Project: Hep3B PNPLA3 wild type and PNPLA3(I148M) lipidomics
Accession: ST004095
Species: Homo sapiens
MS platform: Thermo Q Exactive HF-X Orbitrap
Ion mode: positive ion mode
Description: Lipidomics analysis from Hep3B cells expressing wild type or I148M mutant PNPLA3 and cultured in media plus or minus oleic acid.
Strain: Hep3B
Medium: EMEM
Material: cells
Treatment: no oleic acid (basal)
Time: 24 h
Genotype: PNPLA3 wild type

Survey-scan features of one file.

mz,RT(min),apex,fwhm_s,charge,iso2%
632.5691,14.42,1.6e6,8,-,-
890.6373,14.42,1.1e6,4,-,-
750.5804,14.42,9.9e5,9,-,-
1417.1152,14.42,9.7e5,8,1,-
629.5078,14.42,8.8e5,16,-,-
946.5702,14.42,6.3e5,12,-,-
1602.2378,14.43,2.2e6,12,1,51
789.5500,14.43,1.6e6,22,-,-
1518.1437,14.43,1.2e6,10,1,74
788.1971,14.43,9.0e5,18,-,-
768.7921,14.43,8.6e5,12,-,-
879.5870,14.43,7.0e5,11,-,-
1576.2250,14.45,4.5e6,17,1,51
789.6854,14.45,3.3e6,21,-,-
795.1316,14.45,2.6e6,10,1,-
782.1785,14.45,2.3e6,11,-,-
788.7255,14.45,2.0e6,20,1,-
746.6312,14.45,1.9e6,7,-,-
624.5547,14.45,1.8e6,9,1,-
214.3564,14.45,1.7e6,7,-,-
756.4806,14.45,8.1e5,12,-,-
821.4697,14.45,6.8e5,12,-,-
788.7006,14.46,5.7e6,21,1,-
1508.1629,14.46,2.7e6,8,1,40
746.6477,14.46,2.0e6,11,-,-
752.5706,14.46,1.1e6,7,-,-
1505.1998,14.46,9.2e5,4,1,-
1094.7532,14.46,7.6e5,8,-,-
830.5212,14.46,7.4e5,6,-,-
1492.1300,14.48,5.6e6,6,1,60
783.1724,14.48,1.2e6,20,-,-
1556.1582,14.49,1.3e6,11,1,-
740.6409,14.49,8.7e5,5,-,-
1515.1112,14.49,8.0e5,4,-,-
1530.1415,14.49,7.5e5,10,-,-
769.5550,14.51,4.0e6,10,-,-
808.6651,14.51,2.6e6,6,1,-
1579.2316,14.51,9.7e5,19,-,-
830.6486,14.51,6.9e5,5,-,-
778.5749,14.52,3.8e6,5,1,-
